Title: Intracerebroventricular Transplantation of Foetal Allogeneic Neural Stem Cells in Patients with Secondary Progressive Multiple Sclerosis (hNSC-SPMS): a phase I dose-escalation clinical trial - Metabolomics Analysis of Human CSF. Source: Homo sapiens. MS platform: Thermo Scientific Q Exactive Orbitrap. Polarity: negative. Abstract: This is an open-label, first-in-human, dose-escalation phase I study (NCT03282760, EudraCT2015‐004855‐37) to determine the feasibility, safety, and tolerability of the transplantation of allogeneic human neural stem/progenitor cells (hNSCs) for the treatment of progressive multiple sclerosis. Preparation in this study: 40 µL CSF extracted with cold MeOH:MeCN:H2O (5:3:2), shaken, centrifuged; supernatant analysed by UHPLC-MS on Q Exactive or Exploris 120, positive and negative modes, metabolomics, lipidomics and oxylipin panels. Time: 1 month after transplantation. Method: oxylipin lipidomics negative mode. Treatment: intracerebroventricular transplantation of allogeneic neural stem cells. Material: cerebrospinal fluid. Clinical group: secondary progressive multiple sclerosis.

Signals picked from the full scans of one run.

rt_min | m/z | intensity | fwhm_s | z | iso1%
1.77 | 154.0500 | 3.4e4 | 79 | - | -
1.77 | 129.0447 | 2.9e4 | 60 | - | -
1.77 | 151.0696 | 2.7e4 | 63 | - | -
1.77 | 274.1314 | 2.7e4 | 29 | - | -
1.77 | 262.1311 | 2.3e4 | 13 | - | -
1.77 | 250.1197 | 2.2e4 | 29 | - | -
1.78 | 235.1199 | 5.3e4 | 62 | - | -
1.78 | 218.0933 | 3.9e4 | 62 | - | -
1.78 | 164.9303 | 3.4e4 | 64 | - | -
1.78 | 281.9500 | 2.2e4 | 35 | - | -
1.78 | 136.8928 | 3.7e4 | 5 | - | -
1.78 | 158.0714 | 3.5e4 | 34 | - | -
1.78 | 205.0978 | 2.6e4 | 61 | - | -
1.78 | 210.0780 | 2.1e4 | 13 | - | -
1.78 | 145.0398 | 2.0e4 | 4 | - | -
1.79 | 123.0552 | 2.2e5 | 72 | - | -
1.79 | 161.0711 | 3.8e4 | 65 | - | -
1.79 | 257.1758 | 2.2e4 | 29 | - | -
1.79 | 246.0997 | 2.1e4 | 6 | - | -
1.79 | 286.1311 | 2.1e4 | 7 | - | -
1.80 | 176.0822 | 1.1e5 | 68 | - | -
1.80 | 231.0882 | 3.5e4 | 35 | - | -
1.80 | 249.1356 | 3.3e4 | 63 | - | -
1.80 | 163.0505 | 3.0e4 | 29 | - | -
1.80 | 258.1360 | 2.5e4 | 14 | - | -
1.80 | 164.0821 | 1.9e5 | 70 | - | -
1.80 | 235.9444 | 1.1e5 | 66 | - | -
1.80 | 191.0820 | 4.1e4 | 62 | - | -
1.80 | 214.0732 | 3.3e4 | 21 | - | -
1.80 | 191.0567 | 2.9e4 | 27 | - | -
1.80 | 121.0588 | 2.9e4 | 60 | - | -
1.80 | 176.0458 | 2.8e4 | 22 | - | -
1.80 | 228.0888 | 2.7e4 | 25 | - | -
1.80 | 263.1152 | 2.5e4 | 19 | - | -
1.81 | 105.0445 | 8.4e4 | 72 | - | -
1.81 | 136.8934 | 3.9e4 | 89 | - | -
1.81 | 180.1135 | 2.2e4 | 18 | - | -
1.81 | 149.9359 | 1.3e5 | 125 | - | -
1.81 | 175.8608 | 2.3e4 | 39 | - | -
1.81 | 327.9741 | 2.1e4 | 8 | - | -
1.82 | 138.0662 | 8.3e4 | 68 | - | -
1.82 | 161.0824 | 4.7e4 | 33 | - | -
1.83 | 193.9261 | 1.0e5 | 129 | - | -
1.83 | 147.9202 | 7.5e4 | 117 | - | -
1.83 | 323.8845 | 2.5e4 | 99 | - | -
1.83 | 165.0772 | 4.0e4 | 34 | - | -
1.83 | 259.1199 | 3.6e4 | 73 | - | -
1.83 | 218.1043 | 3.3e4 | 28 | - | -
1.83 | 135.0665 | 3.2e4 | 62 | - | -
1.83 | 200.0934 | 3.0e4 | 29 | - | -
1.83 | 212.0936 | 2.6e4 | 13 | - | -
1.83 | 206.0818 | 2.3e4 | 3 | - | -
1.83 | 169.0503 | 2.2e4 | 53 | - | -
1.83 | 272.1157 | 2.1e4 | 8 | - | -
1.84 | 130.0399 | 3.1e5 | 72 | 1 | 9
1.84 | 217.1091 | 1.2e5 | 62 | - | -
1.84 | 144.0557 | 8.7e4 | 66 | - | -
1.84 | 224.0312 | 6.5e4 | 4 | - | -
1.84 | 198.0779 | 4.0e4 | 21 | - | -
1.84 | 244.1203 | 3.8e4 | 32 | - | -
1.84 | 230.1044 | 3.6e4 | 35 | - | -
1.84 | 204.0887 | 3.0e4 | 23 | - | -
1.84 | 246.0998 | 2.0e4 | 2 | - | -
1.85 | 132.0556 | 2.3e5 | 66 | - | -
1.85 | 121.0507 | 1.4e5 | 34 | - | -
1.85 | 247.1200 | 5.9e4 | 64 | - | -
1.85 | 152.0819 | 4.2e4 | 65 | - | -
1.85 | 245.1040 | 4.0e4 | 38 | - | -
1.85 | 199.0619 | 2.4e4 | 25 | - | -
1.85 | 239.4452 | 2.2e4 | 3 | - | -
1.85 | 223.3753 | 2.1e4 | 3 | - | -
1.85 | 124.0505 | 1.9e5 | 68 | - | -
1.85 | 131.0353 | 1.6e5 | 29 | - | -
1.85 | 159.0667 | 1.4e5 | 29 | - | -
1.85 | 147.0666 | 1.3e5 | 30 | - | -
1.85 | 107.0350 | 1.3e5 | 27 | - | -
1.85 | 171.0668 | 1.3e5 | 32 | - | -
1.85 | 157.0511 | 1.2e5 | 30 | - | -
1.85 | 191.0932 | 1.1e5 | 63 | - | -
1.85 | 203.0933 | 1.1e5 | 65 | - | -
1.85 | 166.0977 | 1.0e5 | 65 | - | -
1.85 | 107.0431 | 8.1e4 | 31 | - | -
1.85 | 216.0888 | 4.2e4 | 29 | - | -
1.85 | 190.0728 | 3.3e4 | 27 | - | -
1.85 | 232.1201 | 3.3e4 | 32 | - | -
1.85 | 237.1356 | 2.4e4 | 9 | - | -
1.86 | 185.0818 | 5.3e4 | 93 | - | -
1.86 | 186.0778 | 5.1e4 | 26 | - | -
1.86 | 193.1089 | 3.9e4 | 61 | - | -
1.86 | 179.0930 | 3.9e4 | 63 | - | -
1.86 | 242.1045 | 2.7e4 | 28 | - | -
1.86 | 227.0040 | 2.6e4 | 3 | - | -
1.86 | 165.0547 | 2.4e4 | 7 | - | -
1.86 | 116.7950 | 2.2e4 | 2 | - | -
1.87 | 225.0073 | 2.6e5 | 4 | - | -
1.87 | 134.0713 | 4.8e4 | 66 | - | -
1.87 | 156.0558 | 4.7e4 | 29 | - | -
1.87 | 226.0067 | 3.7e4 | 3 | - | -
1.87 | 133.0589 | 2.2e4 | 4 | - | -
1.87 | 205.1090 | 1.2e5 | 61 | - | -
1.87 | 146.0714 | 9.2e4 | 67 | - | -
1.87 | 119.0603 | 5.7e4 | 70 | - | -
1.87 | 183.0664 | 3.2e4 | 42 | - | -
1.87 | 256.1205 | 2.6e4 | 32 | - | -
1.88 | 133.0509 | 1.0e5 | 32 | - | -
1.88 | 215.0929 | 7.6e4 | 85 | - | -
1.88 | 196.9714 | 2.2e4 | 12 | - | -
1.89 | 229.1091 | 7.3e4 | 69 | - | -
1.89 | 202.0981 | 5.8e4 | 65 | - | -
1.89 | 204.1138 | 5.1e4 | 65 | - | -
1.89 | 194.9237 | 3.4e4 | 119 | - | -
1.89 | 236.0930 | 2.6e4 | 4 | - | -
1.89 | 187.9411 | 2.3e4 | 97 | - | -
1.89 | 184.0620 | 2.1e4 | 15 | - | -
1.89 | 165.0185 | 4.6e4 | 39 | - | -
1.90 | 213.0772 | 3.4e4 | 50 | - | -
1.90 | 174.8632 | 2.9e4 | 44 | - | -
1.90 | 118.9650 | 2.7e4 | 58 | - | -
1.91 | 179.1012 | 5.2e4 | 63 | - | -
1.91 | 231.1248 | 4.1e4 | 64 | - | -
1.91 | 275.1515 | 2.8e4 | 48 | - | -
1.91 | 160.0871 | 2.4e4 | 30 | - | -
1.91 | 190.0980 | 9.0e4 | 67 | - | -
1.91 | 219.1248 | 3.6e4 | 63 | - | -
1.91 | 118.9315 | 3.1e4 | 79 | - | -
1.91 | 260.9162 | 2.4e4 | 30 | - | -
1.91 | 263.1516 | 2.3e4 | 15 | - | -
1.91 | 147.0289 | 2.1e4 | 38 | - | -
1.91 | 122.0599 | 1.9e4 | 18 | - | -
1.92 | 132.9223 | 7.1e4 | 81 | - | -
1.92 | 207.0505 | 1.9e4 | 16 | - | -
1.93 | 192.9282 | 8.1e4 | 138 | - | -
1.93 | 190.9493 | 2.4e4 | 68 | - | -
1.93 | 225.0737 | 2.7e4 | 6 | - | -
1.94 | 243.0181 | 7.3e4 | 3 | - | -
1.94 | 191.9467 | 4.9e4 | 119 | - | -
1.94 | 148.9178 | 3.8e4 | 142 | - | -
1.94 | 152.9671 | 3.0e4 | 2 | - | -
1.95 | 117.9274 | 3.1e5 | 151 | - | -
1.95 | 157.0861 | 1.5e5 | 11 | - | -
1.95 | 154.9952 | 2.2e4 | 90 | - | -
1.95 | 281.9050 | 2.1e4 | 16 | - | -
1.95 | 176.0921 | 4.3e4 | 29 | - | -
1.95 | 154.9273 | 2.2e4 | 18 | - | -
1.96 | 155.9018 | 2.0e4 | 11 | - | -
1.99 | 114.9328 | 9.2e4 | 150 | - | -
1.99 | 118.9256 | 8.3e4 | 63 | - | -
2.00 | 316.9481 | 2.4e4 | 75 | - | -
2.00 | 230.9555 | 1.9e4 | 15 | - | -
2.01 | 273.0982 | 3.9e4 | 23 | - | -
2.01 | 168.0657 | 2.0e4 | 89 | - | -
2.01 | 155.1068 | 2.9e4 | 18 | - | -
2.02 | 216.8534 | 4.4e4 | 93 | - | -
2.02 | 127.0389 | 3.7e4 | 101 | - | -
2.02 | 335.9607 | 2.0e4 | 8 | - | -
2.05 | 288.0894 | 3.1e4 | 3 | - | -
2.05 | 178.9932 | 1.9e4 | 15 | - | -
2.06 | 327.9225 | 1.9e4 | 16 | - | -
2.07 | 297.1344 | 5.6e4 | 6 | - | -
2.07 | 343.1399 | 5.3e4 | 4 | - | -
2.08 | 174.8864 | 2.2e4 | 42 | - | -
2.08 | 125.0596 | 2.0e4 | 25 | - | -
2.10 | 236.9120 | 2.4e4 | 21 | - | -
2.10 | 127.0753 | 2.2e4 | 46 | - | -
2.11 | 173.0813 | 9.0e4 | 52 | - | -
2.11 | 224.0927 | 2.5e4 | 24 | - | -
2.11 | 249.9781 | 1.0e5 | 9 | - | -
2.12 | 261.1355 | 3.8e4 | 74 | - | -
2.13 | 118.9256 | 7.6e4 | 3 | - | -
2.13 | 273.1352 | 2.9e4 | 57 | - | -
2.13 | 178.9482 | 2.6e4 | 83 | - | -
2.14 | 355.9873 | 8.2e4 | 7 | - | -
2.14 | 199.0971 | 5.2e4 | 41 | - | -
2.14 | 321.9999 | 2.8e4 | 10 | - | -
2.15 | 301.9317 | 4.4e4 | 6 | - | -
2.15 | 359.9460 | 4.3e4 | 6 | - | -
2.15 | 299.1501 | 3.3e4 | 24 | - | -
2.15 | 311.9604 | 3.2e4 | 8 | - | -
2.15 | 291.9031 | 2.5e4 | 5 | - | -
2.15 | 272.9737 | 2.5e4 | 4 | - | -
2.15 | 431.9614 | 1.4e5 | 4 | 1 | 19
2.15 | 220.9755 | 9.9e4 | 4 | - | -
2.15 | 265.9651 | 4.0e4 | 3 | - | -
2.15 | 312.9344 | 2.5e4 | 3 | - | -
2.15 | 256.0099 | 2.2e4 | 3 | - | -
2.15 | 233.0153 | 2.0e4 | 2 | - | -
2.15 | 143.0338 | 2.0e4 | 79 | - | -
2.16 | 264.9658 | 3.0e5 | 4 | - | -
2.16 | 255.0107 | 2.3e5 | 5 | - | -
2.16 | 211.0459 | 2.2e5 | 3 | - | -
2.16 | 167.0368 | 2.0e5 | 101 | - | -
2.16 | 281.0100 | 1.4e5 | 5 | - | -
2.16 | 166.0433 | 1.4e5 | 121 | - | -
2.16 | 307.9478 | 1.2e5 | 5 | - | -
2.16 | 382.0053 | 1.0e5 | 3 | 1 | 24
2.16 | 310.9313 | 9.7e4 | 5 | - | -
2.16 | 267.9640 | 7.9e4 | 4 | - | -
2.16 | 243.1237 | 7.8e4 | 11 | - | -
2.16 | 247.9632 | 7.5e4 | 5 | - | -
2.16 | 355.0471 | 5.7e4 | 3 | - | -
2.16 | 307.9319 | 5.6e4 | 3 | - | -
2.16 | 375.0533 | 5.6e4 | 3 | - | -
2.16 | 308.9304 | 5.6e4 | 3 | - | -
2.16 | 419.9774 | 5.0e4 | 3 | 1 | 26
2.16 | 278.9944 | 4.8e4 | 5 | - | -
2.16 | 304.9326 | 4.8e4 | 3 | - | -
2.16 | 407.9841 | 4.8e4 | 4 | - | -
2.16 | 147.9566 | 3.9e4 | 84 | - | -
2.16 | 309.9322 | 3.3e4 | 4 | - | -
2.16 | 499.9495 | 3.2e4 | 4 | - | -
2.16 | 279.0307 | 2.6e4 | 4 | - | -
2.16 | 305.9688 | 2.4e4 | 3 | - | -
2.16 | 324.9251 | 2.4e4 | 4 | - | -
2.16 | 329.1609 | 2.3e4 | 26 | - | -
2.16 | 496.0144 | 2.1e4 | 2 | - | -
2.16 | 266.9625 | 2.1e4 | 3 | - | -
2.16 | 381.0265 | 2.0e4 | 4 | - | -
2.16 | 427.9897 | 2.0e4 | 3 | - | -
2.16 | 441.9592 | 1.9e4 | 2 | - | -
2.17 | 253.0150 | 7.7e4 | 4 | - | -
2.17 | 451.9881 | 7.5e4 | 3 | 1 | 31
2.17 | 223.9737 | 7.2e4 | 4 | - | -
2.17 | 254.9368 | 6.5e4 | 5 | - | -
2.17 | 227.0924 | 5.3e4 | 16 | - | -
2.17 | 227.0154 | 5.3e4 | 4 | - | -
2.17 | 289.9059 | 3.5e4 | 5 | - | -
2.17 | 326.9255 | 2.7e4 | 5 | - | -
2.17 | 335.8885 | 2.3e4 | 4 | - | -
2.17 | 141.0546 | 2.2e4 | 100 | - | -
2.17 | 212.0451 | 2.1e4 | 2 | - | -
2.17 | 299.9346 | 1.1e5 | 6 | - | -
2.17 | 307.9841 | 9.9e4 | 6 | - | -
2.17 | 225.1129 | 3.1e4 | 27 | - | -
2.17 | 306.9308 | 2.8e4 | 3 | - | -
2.17 | 229.0113 | 2.4e4 | 5 | - | -
2.18 | 310.9631 | 5.7e4 | 6 | - | -
2.18 | 271.1190 | 3.4e4 | 31 | - | -
2.18 | 307.9682 | 3.1e4 | 5 | - | -
2.18 | 349.9171 | 2.4e4 | 6 | - | -
2.18 | 256.9336 | 2.3e4 | 3 | - | -
2.18 | 345.1557 | 1.9e4 | 10 | - | -
2.19 | 281.9684 | 5.5e4 | 7 | - | -
2.19 | 169.0861 | 3.3e4 | 54 | - | -
2.19 | 315.1451 | 2.1e4 | 22 | - | -
2.19 | 199.0218 | 2.1e4 | 61 | - | -
2.19 | 130.9825 | 4.1e4 | 145 | - | -
2.19 | 168.9885 | 2.6e4 | 18 | - | -
2.20 | 422.0706 | 3.1e4 | 2 | - | -
2.21 | 241.1083 | 4.6e4 | 41 | - | -
2.21 | 125.0960 | 3.3e4 | 15 | - | -
2.21 | 185.0996 | 3.1e4 | 2 | - | -
2.21 | 255.1241 | 2.8e4 | 32 | - | -
2.21 | 348.0336 | 2.8e4 | 2 | - | -
2.21 | 539.2500 | 2.2e4 | 3 | - | -
2.22 | 261.0151 | 4.5e4 | 2 | - | -
2.22 | 211.0973 | 2.9e4 | 37 | - | -
2.22 | 137.0233 | 2.7e4 | 131 | - | -
2.22 | 216.9662 | 2.3e4 | 77 | - | -
2.22 | 327.1450 | 2.1e4 | 16 | - | -
2.22 | 327.9751 | 2.0e4 | 3 | - | -
2.24 | 138.0185 | 6.0e4 | 5 | - | -
2.24 | 214.1445 | 3.2e4 | 4 | - | -
2.24 | 171.9460 | 2.5e4 | 58 | - | -
2.24 | 197.0816 | 2.3e4 | 40 | - | -
2.24 | 187.0969 | 2.3e5 | 15 | 1 | 12
2.24 | 204.9660 | 2.4e4 | 98 | - | -
2.25 | 329.9272 | 1.7e5 | 3 | - | -
2.25 | 240.0639 | 6.0e4 | 44 | - | -
2.25 | 551.1480 | 5.9e4 | 73 | 1 | 37
2.25 | 365.9037 | 4.6e4 | 3 | - | -
2.25 | 257.1032 | 4.5e4 | 26 | - | -
2.25 | 183.1019 | 3.8e4 | 29 | - | -
2.25 | 298.9543 | 3.7e4 | 3 | - | -
2.25 | 333.9333 | 3.6e4 | 2 | - | -
2.25 | 161.0123 | 3.6e4 | 78 | - | -
2.25 | 645.1307 | 3.5e4 | 88 | - | -
2.25 | 144.0445 | 2.7e4 | 74 | - | -
2.25 | 287.1507 | 2.4e4 | 28 | - | -
2.25 | 263.0086 | 2.3e4 | 45 | - | -
2.25 | 149.0597 | 2.2e4 | 31 | - | -
2.25 | 283.1189 | 2.1e4 | 23 | - | -
2.25 | 234.9110 | 2.0e4 | 37 | - | -
2.25 | 167.0705 | 2.0e4 | 25 | - | -
2.26 | 277.0157 | 2.2e5 | 3 | - | -
2.26 | 242.0376 | 2.0e5 | 3 | 1 | 12
2.26 | 226.0064 | 1.8e5 | 3 | - | -
2.26 | 535.9966 | 1.8e5 | 2 | 1 | 42
2.26 | 287.0446 | 1.5e5 | 2 | - | -
2.26 | 339.9559 | 1.4e5 | 3 | 1 | 14
2.26 | 227.0041 | 1.2e5 | 3 | - | -
2.26 | 343.9619 | 1.2e5 | 3 | - | -
2.26 | 657.1582 | 1.1e5 | 132 | - | -
2.26 | 279.0127 | 1.0e5 | 2 | - | -
2.26 | 291.0160 | 9.3e4 | 2 | - | -
2.26 | 485.9776 | 8.3e4 | 3 | - | -
2.26 | 118.9256 | 7.7e4 | 7 | - | -
2.26 | 311.0028 | 7.5e4 | 3 | - | -
2.26 | 296.9588 | 7.1e4 | 2 | - | -
2.26 | 340.9646 | 6.7e4 | 3 | - | -
2.26 | 331.9242 | 6.1e4 | 3 | - | -
2.26 | 309.0139 | 5.8e4 | 3 | - | -
2.26 | 459.9989 | 5.4e4 | 2 | - | -
2.26 | 213.1129 | 4.8e4 | 34 | - | -
2.26 | 297.9565 | 4.2e4 | 2 | - | -
2.26 | 342.9641 | 3.6e4 | 2 | - | -
2.26 | 331.0089 | 3.6e4 | 3 | - | -
2.26 | 226.9970 | 3.6e4 | 65 | - | -
2.26 | 324.9916 | 3.4e4 | 2 | - | -
2.26 | 316.0751 | 3.2e4 | 138 | - | -
2.26 | 278.0146 | 2.9e4 | 2 | - | -
2.26 | 367.9008 | 2.8e4 | 3 | - | -
2.26 | 331.0708 | 2.5e4 | 3 | - | -
2.26 | 364.9462 | 2.5e4 | 2 | - | -
2.26 | 507.9594 | 2.4e4 | 3 | - | -
2.26 | 229.0688 | 2.3e4 | 60 | - | -
2.26 | 335.9607 | 2.3e4 | 6 | - | -
2.26 | 323.9615 | 2.3e4 | 2 | - | -
2.26 | 194.0486 | 2.2e4 | 83 | - | -
2.26 | 151.0391 | 2.2e4 | 41 | - | -
2.26 | 300.0256 | 2.0e4 | 5 | - | -
2.26 | 756.0749 | 2.0e4 | 2 | - | -
2.26 | 571.1118 | 6.1e4 | 88 | - | -
2.26 | 232.9977 | 5.1e4 | 138 | - | -
2.26 | 153.0911 | 3.7e4 | 15 | - | -
2.26 | 283.0863 | 3.0e4 | 3 | - | -
2.26 | 344.9607 | 3.0e4 | 3 | - | -
2.26 | 330.9262 | 2.9e4 | 2 | - | -
2.26 | 285.1346 | 2.7e4 | 27 | - | -
2.26 | 501.0870 | 2.0e4 | 72 | - | -
2.27 | 223.3748 | 1.1e5 | 2 | - | -
2.27 | 285.0034 | 3.8e4 | 3 | - | -
2.27 | 210.9498 | 2.1e4 | 63 | - | -
2.27 | 222.6794 | 8.5e4 | 2 | - | -
2.28 | 171.1018 | 2.3e5 | 20 | - | -
2.28 | 209.0788 | 4.4e4 | 13 | - | -
2.28 | 372.0659 | 2.4e4 | 83 | - | -
2.28 | 189.9562 | 2.1e4 | 29 | - | -
2.29 | 573.1091 | 3.5e4 | 92 | - | -
2.30 | 269.1396 | 2.4e4 | 26 | - | -
2.31 | 144.9224 | 4.6e4 | 121 | - | -
2.31 | 239.0902 | 3.2e4 | 18 | - | -
2.31 | 164.9302 | 2.0e4 | 11 | - | -
2.32 | 297.0751 | 2.9e5 | 3 | 1 | 9
2.32 | 364.0216 | 1.0e5 | 3 | - | -
2.32 | 506.0368 | 7.0e4 | 3 | 1 | 23
2.32 | 361.0234 | 6.9e4 | 3 | - | -
2.32 | 406.0208 | 6.5e4 | 3 | - | -
2.32 | 259.0827 | 6.1e4 | 5 | - | -
2.32 | 341.0647 | 5.8e4 | 3 | - | -
2.32 | 351.1303 | 5.2e4 | 3 | - | -
2.32 | 576.1159 | 4.9e4 | 2 | - | -
2.32 | 303.1453 | 4.7e4 | 4 | - | -
2.32 | 363.0238 | 4.5e4 | 3 | - | -
2.32 | 323.0541 | 4.5e4 | 3 | - | -
2.32 | 329.0735 | 3.8e4 | 3 | - | -
2.32 | 305.0884 | 3.3e4 | 5 | - | -
2.32 | 155.0704 | 3.1e4 | 69 | - | -
2.32 | 432.0091 | 3.0e4 | 2 | - | -
2.32 | 385.9634 | 2.9e4 | 3 | - | -
2.32 | 395.9918 | 2.8e4 | 3 | - | -
2.32 | 232.9883 | 2.5e4 | 69 | - | -
2.32 | 172.1051 | 2.4e4 | 25 | - | -
2.32 | 279.1093 | 2.3e4 | 2 | - | -
2.32 | 387.9604 | 2.3e4 | 3 | - | -
2.32 | 431.0108 | 2.2e4 | 2 | - | -
2.32 | 281.9049 | 2.0e4 | 35 | - | -
2.32 | 150.9877 | 8.8e4 | 3 | - | -
2.32 | 487.1828 | 3.5e4 | 2 | - | -
2.32 | 243.0878 | 3.3e4 | 4 | - | -
2.32 | 277.0933 | 2.6e4 | 4 | - | -
2.32 | 315.0839 | 2.5e4 | 3 | - | -
2.32 | 480.0582 | 2.2e4 | 3 | - | -
2.32 | 405.1916 | 2.0e4 | 2 | - | -
2.32 | 303.0028 | 2.0e4 | 2 | - | -
2.33 | 301.0059 | 1.3e5 | 4 | - | -
2.33 | 301.0233 | 7.1e4 | 4 | - | -
2.33 | 302.0051 | 2.8e4 | 3 | - | -
2.33 | 283.1554 | 2.0e4 | 21 | - | -
2.34 | 300.0255 | 9.4e4 | 3 | - | -
2.34 | 245.1395 | 3.5e4 | 16 | - | -
2.34 | 353.0138 | 3.3e4 | 2 | - | -
2.34 | 282.9949 | 3.1e4 | 3 | - | -
2.34 | 281.9499 | 2.0e4 | 6 | - | -
2.34 | 292.9952 | 2.0e4 | 2 | - | -
2.34 | 257.1395 | 5.4e4 | 20 | - | -
2.34 | 286.9698 | 3.2e4 | 66 | - | -
2.34 | 185.0422 | 2.6e4 | 82 | - | -
2.36 | 118.9256 | 6.4e4 | 2 | - | -
2.36 | 407.2078 | 4.9e4 | 2 | - | -
2.36 | 572.1122 | 2.8e4 | 88 | - | -
2.36 | 230.9556 | 2.3e4 | 66 | - | -
2.37 | 357.9241 | 2.7e4 | 66 | - | -
2.40 | 267.9289 | 3.2e4 | 71 | - | -
2.40 | 411.1580 | 1.9e5 | 4 | 1 | 24
2.40 | 428.0928 | 2.2e4 | 3 | - | -
2.41 | 239.9030 | 3.0e4 | 64 | - | -
2.41 | 188.0822 | 2.1e4 | 42 | - | -
2.42 | 303.9888 | 1.4e5 | 71 | 1 | 11
2.42 | 235.9443 | 6.3e4 | 56 | - | -
2.42 | 283.0861 | 5.0e4 | 3 | - | -
